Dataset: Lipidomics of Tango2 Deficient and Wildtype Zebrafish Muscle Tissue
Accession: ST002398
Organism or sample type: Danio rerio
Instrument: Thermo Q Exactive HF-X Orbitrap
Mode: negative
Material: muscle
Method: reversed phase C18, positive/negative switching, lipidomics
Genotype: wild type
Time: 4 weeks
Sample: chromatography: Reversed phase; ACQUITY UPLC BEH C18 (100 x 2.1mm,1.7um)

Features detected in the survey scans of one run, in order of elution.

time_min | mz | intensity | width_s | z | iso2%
5.92 | 399.123 | 1.6e6 | 11 | - | -
5.92 | 374.133 | 1.3e6 | 8 | 1 | 40
5.92 | 414.080 | 1.2e6 | 10 | - | -
5.92 | 381.107 | 9.7e5 | 8 | - | -
5.92 | 442.153 | 9.3e5 | 8 | - | -
5.92 | 479.412 | 8.9e5 | 21 | 1 | -
5.92 | 636.341 | 7.7e5 | 7 | 1 | -
5.92 | 442.168 | 6.9e5 | 10 | - | -
5.92 | 478.084 | 6.6e5 | 10 | - | -
5.92 | 301.674 | 5.1e5 | 12 | - | -
5.92 | 610.393 | 4.4e5 | 6 | - | -
5.92 | 866.504 | 3.8e5 | 21 | - | -
5.92 | 575.446 | 3.5e5 | 6 | - | -
5.92 | 742.635 | 3.3e5 | 15 | - | -
5.92 | 523.438 | 3.2e5 | 18 | - | -
5.95 | 420.069 | 6.5e6 | 10 | 1 | 11
5.95 | 745.612 | 2.8e6 | 19 | - | -
5.95 | 255.233 | 2.6e6 | 10 | 1 | -
5.95 | 735.584 | 2.5e6 | 17 | 1 | 39
5.95 | 401.124 | 2.4e6 | 10 | 1 | 43
5.95 | 398.125 | 1.6e6 | 10 | - | -
5.95 | 395.126 | 1.5e6 | 10 | - | -
5.95 | 400.125 | 1.3e6 | 8 | - | -
5.95 | 715.615 | 1.0e6 | 17 | - | -
5.95 | 221.889 | 1.0e6 | 17 | - | -
5.95 | 725.643 | 9.9e5 | 19 | - | -
5.95 | 397.124 | 9.1e5 | 8 | - | -
5.95 | 433.114 | 9.0e5 | 10 | - | -
5.95 | 446.162 | 8.2e5 | 8 | - | -
5.95 | 430.114 | 7.5e5 | 8 | - | -
5.95 | 383.104 | 6.3e5 | 8 | - | -
5.95 | 215.868 | 5.6e5 | 19 | - | -
5.95 | 339.163 | 5.3e5 | 10 | - | -
5.95 | 565.346 | 5.0e5 | 8 | - | -
5.95 | 551.470 | 4.9e5 | 22 | - | -
5.95 | 656.399 | 4.8e5 | 7 | - | -
5.95 | 353.164 | 4.7e5 | 10 | - | -
5.95 | 655.446 | 4.0e5 | 11 | - | -
5.95 | 339.210 | 3.7e5 | 8 | - | -
5.95 | 437.401 | 3.6e5 | 18 | - | -
5.95 | 521.459 | 3.3e5 | 14 | - | -
5.95 | 794.076 | 3.3e5 | 57 | - | -
5.95 | 481.334 | 3.0e5 | 19 | - | -
5.97 | 381.233 | 1.1e6 | 15 | 1 | -
5.97 | 662.356 | 5.8e5 | 7 | - | -
5.97 | 478.331 | 5.0e5 | 22 | - | -
5.97 | 537.454 | 3.5e5 | 22 | - | -
5.97 | 507.443 | 3.1e5 | 8 | - | -
5.97 | 267.152 | 3.0e5 | 11 | - | -
5.99 | 231.932 | 2.0e6 | 18 | - | -
5.99 | 762.602 | 1.3e6 | 17 | 1 | -
5.99 | 219.892 | 8.8e5 | 15 | - | -
5.99 | 852.580 | 5.7e5 | 18 | 1 | -
5.99 | 205.840 | 5.0e5 | 26 | - | -
5.99 | 620.413 | 4.8e5 | 7 | - | -
5.99 | 522.117 | 3.8e5 | 6 | - | -
5.99 | 494.167 | 3.3e5 | 38 | - | -
6.02 | 357.281 | 1.9e6 | 10 | 1 | -
6.02 | 746.616 | 1.5e6 | 19 | 1 | -
6.02 | 518.123 | 1.4e6 | 10 | 1 | 88
6.02 | 441.254 | 9.6e5 | 15 | 1 | -
6.02 | 481.427 | 5.7e5 | 18 | - | -
6.02 | 716.618 | 4.9e5 | 18 | - | -
6.02 | 432.316 | 4.5e5 | 10 | - | -
6.02 | 891.559 | 4.0e5 | 12 | - | -
6.02 | 307.195 | 4.0e5 | 18 | - | -
6.02 | 1765.953 | 4.0e5 | 13 | - | -
6.02 | 279.164 | 3.4e5 | 14 | - | -
6.02 | 229.921 | 3.1e5 | 21 | - | -
6.04 | 293.180 | 5.2e6 | 15 | 1 | 7
6.04 | 906.552 | 3.1e6 | 13 | 1 | 23
6.04 | 353.201 | 2.8e6 | 15 | 1 | -
6.04 | 325.185 | 2.7e6 | 17 | 1 | -
6.04 | 688.372 | 1.9e6 | 8 | 1 | 51
6.04 | 337.206 | 1.9e6 | 14 | 1 | 74
6.04 | 473.284 | 1.8e6 | 21 | 1 | -
6.04 | 421.141 | 1.5e6 | 11 | - | -
6.04 | 397.227 | 1.5e6 | 15 | 1 | -
6.04 | 872.546 | 1.4e6 | 11 | 1 | 30
6.04 | 407.122 | 1.2e6 | 10 | 1 | 64
6.04 | 321.211 | 1.1e6 | 15 | - | -
6.04 | 646.429 | 8.2e5 | 8 | 1 | -
6.04 | 468.185 | 7.5e5 | 10 | - | -
6.04 | 898.586 | 6.1e5 | 10 | - | -
6.04 | 664.458 | 5.3e5 | 10 | - | -
6.04 | 433.333 | 5.1e5 | 8 | - | -
6.04 | 485.280 | 5.1e5 | 15 | - | -
6.04 | 627.478 | 4.6e5 | 8 | - | -
6.04 | 365.237 | 4.4e5 | 14 | - | -
6.04 | 1007.262 | 4.1e5 | 69 | - | -
6.04 | 417.225 | 4.0e5 | 8 | - | -
6.04 | 863.604 | 3.9e5 | 15 | - | -
6.04 | 965.764 | 3.9e5 | 13 | - | -
6.04 | 698.402 | 3.7e5 | 7 | - | -
6.04 | 426.122 | 3.2e5 | 10 | - | -
6.06 | 797.563 | 4.8e6 | 11 | 1 | 17
6.06 | 309.175 | 3.8e6 | 15 | 1 | 58
6.06 | 452.120 | 3.7e6 | 8 | 1 | 56
6.06 | 477.306 | 2.0e6 | 10 | 1 | -
6.06 | 466.172 | 1.7e6 | 11 | 1 | 50
6.06 | 400.149 | 1.5e6 | 11 | 1 | 33
6.06 | 845.564 | 1.2e6 | 10 | 1 | -
6.06 | 774.496 | 1.1e6 | 11 | 1 | -
6.06 | 849.558 | 1.1e6 | 11 | 1 | -
6.06 | 882.554 | 9.3e5 | 14 | - | -
6.06 | 457.130 | 8.4e5 | 10 | - | -
6.06 | 472.178 | 8.1e5 | 11 | - | -
6.06 | 297.153 | 7.5e5 | 15 | - | -
6.06 | 218.883 | 6.8e5 | 15 | - | -
6.06 | 377.274 | 6.4e5 | 7 | - | -
6.06 | 458.131 | 6.4e5 | 10 | - | -
6.06 | 726.649 | 6.0e5 | 19 | - | -
6.06 | 379.180 | 5.0e5 | 8 | - | -
6.06 | 834.532 | 4.4e5 | 38 | - | -
6.06 | 462.149 | 4.4e5 | 10 | - | -
6.06 | 662.425 | 3.9e5 | 6 | - | -
6.06 | 699.607 | 3.7e5 | 17 | - | -
6.06 | 456.114 | 3.7e5 | 10 | - | -
6.06 | 529.306 | 3.7e5 | 12 | - | -
6.06 | 365.226 | 3.4e5 | 6 | - | -
6.06 | 919.476 | 3.2e5 | 23 | - | -
6.06 | 743.599 | 3.0e5 | 17 | - | -
6.09 | 427.140 | 2.6e6 | 10 | 1 | 39
6.09 | 424.140 | 1.8e6 | 11 | - | -
6.09 | 425.139 | 1.7e6 | 10 | - | -
6.09 | 440.096 | 1.7e6 | 10 | 1 | -
6.09 | 426.141 | 1.2e6 | 11 | - | -
6.09 | 459.130 | 1.0e6 | 8 | - | -
6.09 | 423.139 | 9.3e5 | 11 | - | -
6.09 | 708.429 | 7.8e5 | 10 | - | -
6.09 | 397.170 | 7.7e5 | 10 | - | -
6.09 | 890.557 | 7.2e5 | 11 | - | -
6.09 | 425.258 | 6.4e5 | 14 | - | -
6.09 | 848.550 | 5.7e5 | 11 | - | -
6.09 | 365.179 | 4.5e5 | 8 | - | -
6.09 | 958.607 | 4.4e5 | 14 | - | -
6.09 | 807.549 | 3.9e5 | 14 | - | -
6.09 | 461.132 | 3.7e5 | 8 | - | -
6.09 | 223.886 | 3.6e5 | 18 | - | -
6.09 | 217.866 | 3.1e5 | 14 | - | -
6.09 | 451.019 | 3.0e5 | 84 | - | -
6.11 | 491.321 | 3.1e6 | 10 | 1 | -
6.11 | 453.396 | 2.4e6 | 10 | 1 | -
6.11 | 493.428 | 1.2e6 | 11 | 1 | -
6.11 | 502.103 | 1.1e6 | 11 | - | -
6.11 | 456.131 | 7.8e5 | 11 | - | -
6.11 | 504.100 | 7.8e5 | 11 | - | -
6.11 | 536.374 | 7.2e5 | 7 | - | -
6.11 | 481.237 | 5.6e5 | 18 | - | -
6.11 | 349.275 | 4.8e5 | 11 | - | -
6.11 | 680.453 | 3.7e5 | 8 | - | -
6.13 | 514.111 | 1.0e6 | 7 | - | -
6.13 | 596.395 | 8.4e5 | 8 | - | -
6.13 | 890.598 | 7.3e5 | 14 | - | -
6.13 | 883.556 | 4.1e5 | 12 | - | -
6.13 | 578.262 | 4.0e5 | 7 | - | -
6.13 | 805.508 | 3.2e5 | 7 | - | -
6.16 | 510.117 | 3.1e6 | 7 | 1 | 104
6.16 | 562.390 | 5.2e5 | 8 | - | -
6.16 | 936.598 | 4.0e5 | 11 | - | -
6.16 | 622.411 | 3.4e5 | 11 | - | -
6.18 | 976.599 | 4.0e5 | 14 | - | -
6.18 | 341.003 | 3.0e5 | 26 | - | -
6.20 | 767.517 | 9.1e5 | 19 | - | -
6.20 | 917.615 | 3.0e5 | 7 | - | -
6.22 | 489.305 | 7.3e5 | 10 | - | -
6.22 | 218.895 | 3.0e5 | 7 | - | -
6.25 | 669.460 | 1.5e6 | 14 | 1 | -
6.25 | 791.517 | 1.0e6 | 11 | 1 | -
6.25 | 828.495 | 7.8e5 | 9 | - | -
6.25 | 510.180 | 6.6e5 | 12 | - | -
6.25 | 978.451 | 4.5e5 | 8 | - | -
6.25 | 744.486 | 4.0e5 | 8 | - | -
6.27 | 768.521 | 5.9e5 | 9 | - | -
6.27 | 681.047 | 4.1e5 | 92 | - | -
6.27 | 223.839 | 3.3e5 | 105 | - | -
6.29 | 837.519 | 2.7e6 | 11 | 1 | 23
6.29 | 1562.052 | 2.0e6 | 9 | 1 | 53
6.29 | 218.885 | 1.5e6 | 15 | - | -
6.29 | 821.548 | 8.8e5 | 11 | 1 | -
6.29 | 1546.082 | 6.5e5 | 8 | 1 | -
6.29 | 1578.029 | 5.9e5 | 7 | - | -
6.29 | 930.612 | 5.4e5 | 14 | 1 | -
6.29 | 777.537 | 4.5e5 | 7 | - | -
6.29 | 843.466 | 3.5e5 | 8 | - | -
6.29 | 910.584 | 3.3e5 | 31 | - | -
6.31 | 1588.068 | 2.9e6 | 7 | 1 | 61
6.31 | 1540.069 | 2.0e6 | 8 | 1 | 68
6.31 | 221.843 | 1.6e6 | 130 | - | -
6.31 | 827.491 | 1.3e6 | 14 | - | -
6.31 | 468.107 | 1.3e6 | 10 | - | -
6.31 | 910.460 | 1.2e6 | 9 | 1 | 38
6.31 | 470.104 | 1.0e6 | 10 | - | -
6.31 | 1604.043 | 9.9e5 | 7 | 1 | 61
6.31 | 781.505 | 9.4e5 | 11 | 1 | -
6.31 | 437.401 | 8.2e5 | 11 | - | -
6.31 | 1557.100 | 7.1e5 | 8 | 1 | -
6.31 | 1671.140 | 6.0e5 | 7 | 1 | -
6.31 | 811.517 | 4.6e5 | 8 | - | -
6.31 | 1566.976 | 4.3e5 | 20 | - | -
6.31 | 461.003 | 3.4e5 | 155 | - | -
6.31 | 801.557 | 3.2e5 | 11 | - | -
6.34 | 1566.084 | 3.2e6 | 7 | 1 | 46
6.34 | 866.595 | 2.8e6 | 11 | 1 | 15
6.34 | 1008.621 | 2.1e6 | 10 | 1 | 20
6.34 | 912.600 | 1.3e6 | 12 | 1 | -
6.34 | 201.802 | 1.1e6 | 19 | - | -
6.34 | 862.610 | 1.1e6 | 16 | - | -
6.34 | 1572.099 | 1.0e6 | 8 | 1 | -
6.34 | 1583.112 | 8.9e5 | 7 | 1 | -
6.34 | 808.528 | 4.6e5 | 5 | - | -
6.34 | 411.006 | 4.5e5 | 45 | - | -
6.34 | 794.077 | 4.4e5 | 20 | - | -
6.34 | 795.146 | 4.2e5 | 10 | - | -
6.34 | 1004.466 | 4.0e5 | 5 | - | -
6.34 | 850.565 | 3.4e5 | 11 | - | -
6.36 | 863.535 | 3.6e6 | 8 | 1 | -
6.36 | 518.144 | 2.9e6 | 11 | 1 | -
6.36 | 946.607 | 1.1e6 | 14 | 1 | 66
6.36 | 1609.130 | 6.2e5 | 5 | 1 | -
6.36 | 920.415 | 3.2e5 | 10 | - | -
6.38 | 482.167 | 6.5e6 | 11 | 1 | 65
6.38 | 409.138 | 4.3e6 | 10 | 1 | 71
6.38 | 1614.083 | 2.2e6 | 10 | 1 | 65
6.38 | 219.846 | 2.1e6 | 136 | - | -
6.38 | 1592.098 | 1.7e6 | 11 | 1 | 71
6.38 | 936.477 | 1.2e6 | 11 | 1 | 31
6.38 | 508.342 | 1.1e6 | 8 | - | -
6.38 | 847.563 | 1.0e6 | 10 | 1 | 26
6.38 | 513.290 | 6.2e5 | 15 | - | -
6.38 | 1598.113 | 5.6e5 | 10 | 1 | -
6.38 | 840.581 | 4.9e5 | 11 | - | -
6.38 | 879.507 | 4.8e5 | 14 | - | -
6.38 | 544.139 | 4.8e5 | 7 | - | -
6.38 | 413.132 | 4.5e5 | 8 | - | -
6.40 | 520.141 | 3.2e6 | 11 | 1 | 31
6.40 | 863.577 | 3.0e6 | 11 | 1 | 21
6.40 | 853.507 | 1.6e6 | 11 | 1 | 59
6.40 | 880.525 | 8.9e5 | 11 | 1 | -
6.40 | 1630.057 | 6.4e5 | 8 | 1 | 83
6.40 | 977.599 | 3.9e5 | 5 | - | -
6.40 | 225.798 | 3.6e5 | 44 | - | -
6.40 | 474.287 | 3.2e5 | 15 | - | -
6.40 | 1007.262 | 3.2e5 | 56 | - | -
6.40 | 266.987 | 3.0e5 | 52 | - | -
6.43 | 437.150 | 5.3e5 | 7 | - | -
6.43 | 480.171 | 5.0e5 | 8 | - | -
6.45 | 432.088 | 2.4e6 | 9 | - | -
6.45 | 544.160 | 5.7e5 | 8 | - | -
6.45 | 435.153 | 5.6e5 | 10 | - | -
6.45 | 546.157 | 4.7e5 | 11 | - | -
6.45 | 269.249 | 4.7e5 | 11 | - | -
6.47 | 430.091 | 2.6e6 | 9 | - | -
6.47 | 369.175 | 1.5e6 | 8 | - | -
6.47 | 508.183 | 1.2e6 | 8 | - | -
6.47 | 434.085 | 9.6e5 | 9 | - | -
6.47 | 505.394 | 4.0e5 | 8 | - | -
6.50 | 495.316 | 4.5e5 | 7 | - | -
6.50 | 846.083 | 3.3e5 | 50 | - | -
6.52 | 668.213 | 2.5e6 | 8 | 1 | 99
6.52 | 577.376 | 2.1e6 | 9 | 1 | -
6.52 | 491.321 | 2.1e6 | 10 | 1 | -
6.52 | 255.823 | 1.5e6 | 77 | - | -
6.52 | 507.370 | 1.3e6 | 8 | 1 | -
6.52 | 824.547 | 7.6e5 | 14 | 1 | -
6.52 | 255.233 | 6.6e5 | 10 | - | -
6.52 | 726.250 | 5.2e5 | 5 | 1 | -
6.52 | 758.501 | 4.2e5 | 12 | - | -
6.54 | 821.564 | 2.6e6 | 9 | 1 | 16
6.54 | 863.545 | 1.2e6 | 9 | - | -
6.54 | 467.412 | 7.4e5 | 10 | - | -
6.54 | 494.107 | 7.1e5 | 41 | - | -
6.54 | 672.207 | 7.1e5 | 8 | 1 | -
6.54 | 565.403 | 6.0e5 | 8 | - | -
6.54 | 391.000 | 4.1e5 | 118 | - | -
6.54 | 833.541 | 3.3e5 | 16 | - | -
6.56 | 858.553 | 1.7e6 | 12 | 1 | 18
6.56 | 257.820 | 1.6e6 | 65 | - | -
6.56 | 564.398 | 8.3e5 | 8 | - | -
6.56 | 492.110 | 7.5e5 | 63 | - | -
6.56 | 916.611 | 7.4e5 | 11 | 1 | -
6.56 | 920.571 | 5.3e5 | 11 | - | -
6.56 | 892.612 | 3.8e5 | 12 | - | -
6.56 | 807.523 | 3.1e5 | 11 | - | -
6.59 | 427.323 | 9.0e5 | 9 | - | -
6.59 | 259.816 | 6.0e5 | 66 | - | -
6.59 | 996.622 | 4.3e5 | 8 | - | -
6.59 | 851.107 | 3.6e5 | 50 | - | -
6.59 | 467.321 | 3.2e5 | 8 | - | -
6.61 | 832.537 | 5.6e5 | 27 | - | -
6.63 | 960.600 | 1.8e6 | 14 | 1 | -
6.63 | 479.321 | 9.6e5 | 8 | - | -
6.63 | 900.579 | 6.9e5 | 18 | - | -
6.63 | 510.198 | 3.5e5 | 7 | - | -
6.63 | 840.541 | 3.4e5 | 32 | - | -
6.63 | 906.191 | 3.2e5 | 12 | - | -
6.65 | 699.255 | 1.9e6 | 7 | 1 | 84
6.65 | 538.413 | 1.7e6 | 8 | 1 | -
6.65 | 366.221 | 6.6e5 | 7 | - | -
6.65 | 976.597 | 6.4e5 | 8 | 1 | 42
6.65 | 841.507 | 4.6e5 | 15 | - | -
6.65 | 732.465 | 3.7e5 | 5 | - | -
6.65 | 890.558 | 3.0e5 | 19 | - | -
6.68 | 851.476 | 1.8e6 | 8 | 1 | -
6.68 | 369.175 | 1.2e6 | 7 | - | -
6.68 | 703.251 | 6.7e5 | 7 | - | -
6.68 | 792.485 | 6.5e5 | 10 | 1 | -
6.70 | 430.091 | 2.3e6 | 10 | 1 | 95
6.70 | 434.085 | 7.2e5 | 10 | - | -
6.70 | 851.535 | 4.7e5 | 12 | 1 | -
6.70 | 868.527 | 3.2e5 | 14 | - | -
6.72 | 491.321 | 1.8e6 | 10 | - | -
6.75 | 456.107 | 6.0e5 | 8 | - | -
6.77 | 561.381 | 9.6e5 | 10 | 1 | -
6.77 | 850.566 | 3.3e5 | 14 | - | -
6.79 | 818.501 | 3.5e6 | 8 | 1 | 13
6.79 | 758.478 | 1.2e6 | 8 | - | -
6.79 | 759.483 | 9.5e5 | 7 | - | -
6.79 | 884.568 | 6.5e5 | 11 | 1 | -
6.79 | 319.817 | 4.0e5 | 40 | - | -
6.79 | 321.814 | 3.8e5 | 59 | - | -
6.79 | 863.596 | 3.6e5 | 14 | - | -
6.79 | 901.607 | 3.0e5 | 10 | - | -
6.82 | 960.621 | 9.3e5 | 10 | 1 | -
6.82 | 872.548 | 4.6e5 | 11 | - | -
6.86 | 809.564 | 1.3e6 | 11 | 1 | 25
6.86 | 900.600 | 7.1e5 | 13 | - | -
6.88 | 527.397 | 8.9e5 | 8 | 1 | -
6.88 | 218.881 | 7.5e5 | 35 | - | -
6.88 | 839.490 | 3.9e5 | 10 | 1 | -
6.88 | 455.411 | 3.4e5 | 13 | - | -
6.91 | 788.511 | 1.4e6 | 8 | 1 | 15
6.91 | 901.493 | 9.1e5 | 10 | 1 | -
6.91 | 804.523 | 3.2e5 | 24 | - | -
6.93 | 866.559 | 5.9e5 | 19 | - | -
6.93 | 492.347 | 5.0e5 | 8 | - | -
6.93 | 806.498 | 3.3e5 | 10 | - | -
6.96 | 465.208 | 5.2e5 | 7 | - | -
6.96 | 218.979 | 4.9e5 | 6 | - | -
6.96 | 261.893 | 3.1e5 | 48 | - | -
6.98 | 591.392 | 2.2e6 | 10 | 1 | -
6.98 | 864.532 | 5.1e5 | 28 | - | -
6.98 | 806.538 | 3.0e5 | 22 | - | -
7.00 | 458.104 | 6.8e5 | 8 | - | -
7.00 | 456.107 | 6.8e5 | 10 | - | -
7.00 | 842.557 | 4.6e5 | 61 | 1 | -
7.03 | 922.607 | 9.2e5 | 10 | 1 | -
7.03 | 888.599 | 9.1e5 | 13 | 1 | -
7.03 | 828.579 | 5.5e5 | 10 | 1 | -
7.03 | 207.139 | 4.0e5 | 67 | - | -
7.03 | 578.315 | 3.8e5 | 7 | - | -
7.03 | 808.554 | 3.2e5 | 11 | - | -
7.05 | 842.596 | 2.2e6 | 10 | 1 | 14
7.05 | 753.538 | 1.2e6 | 8 | 1 | -
7.05 | 815.491 | 1.2e6 | 8 | 1 | -
7.05 | 794.501 | 1.0e6 | 18 | 1 | -
7.05 | 862.591 | 8.8e5 | 32 | - | -
7.05 | 882.554 | 7.7e5 | 17 | - | -
7.05 | 734.479 | 6.7e5 | 10 | 1 | -
7.05 | 757.504 | 6.6e5 | 10 | 1 | -
7.05 | 786.532 | 4.9e5 | 11 | 1 | -
7.05 | 913.603 | 4.1e5 | 14 | - | -
7.05 | 906.610 | 3.7e5 | 18 | - | -
7.07 | 908.570 | 3.2e5 | 18 | - | -
7.07 | 872.568 | 3.0e5 | 8 | - | -
7.07 | 793.534 | 3.0e5 | 8 | - | -
7.09 | 779.552 | 8.8e5 | 8 | 1 | -
7.09 | 892.573 | 3.1e5 | 18 | - | -
7.12 | 441.338 | 7.0e5 | 7 | - | -
7.12 | 812.548 | 6.3e5 | 14 | - | -
7.12 | 646.474 | 5.3e5 | 8 | - | -
7.12 | 558.337 | 3.8e5 | 6 | - | -
7.12 | 928.598 | 3.5e5 | 8 | - | -
7.12 | 816.542 | 3.3e5 | 14 | - | -
7.14 | 868.611 | 4.0e6 | 10 | 1 | 19
7.14 | 948.620 | 1.7e6 | 10 | 1 | 28
7.14 | 783.517 | 1.6e6 | 10 | 1 | -
7.14 | 914.616 | 1.4e6 | 10 | 1 | 25
7.14 | 854.594 | 7.6e5 | 11 | 1 | -
7.14 | 810.539 | 4.8e5 | 7 | - | -
7.14 | 628.044 | 4.1e5 | 58 | - | -
7.14 | 669.052 | 3.9e5 | 22 | - | -
7.14 | 301.688 | 3.6e5 | 14 | - | -
7.14 | 683.476 | 3.1e5 | 7 | - | -
7.16 | 932.628 | 5.1e5 | 12 | 1 | -
7.16 | 863.599 | 3.4e5 | 19 | - | -
7.19 | 367.035 | 3.0e5 | 25 | - | -
7.21 | 784.494 | 4.5e6 | 8 | 1 | 16
7.21 | 1365.980 | 3.1e5 | 17 | - | -
7.23 | 837.092 | 3.2e5 | 56 | - | -
7.28 | 465.432 | 3.9e6 | 8 | 1 | -
7.28 | 801.552 | 1.4e6 | 15 | 1 | -
7.30 | 834.554 | 4.9e6 | 12 | 1 | 15
7.30 | 821.593 | 1.4e6 | 7 | - | -
7.30 | 1686.055 | 1.1e6 | 5 | 1 | -
7.30 | 882.547 | 9.9e5 | 7 | - | -
7.30 | 849.578 | 8.6e5 | 9 | - | -
7.30 | 923.465 | 6.6e5 | 7 | - | -
7.30 | 1671.091 | 6.0e5 | 5 | - | -
7.30 | 950.484 | 6.0e5 | 5 | - | -
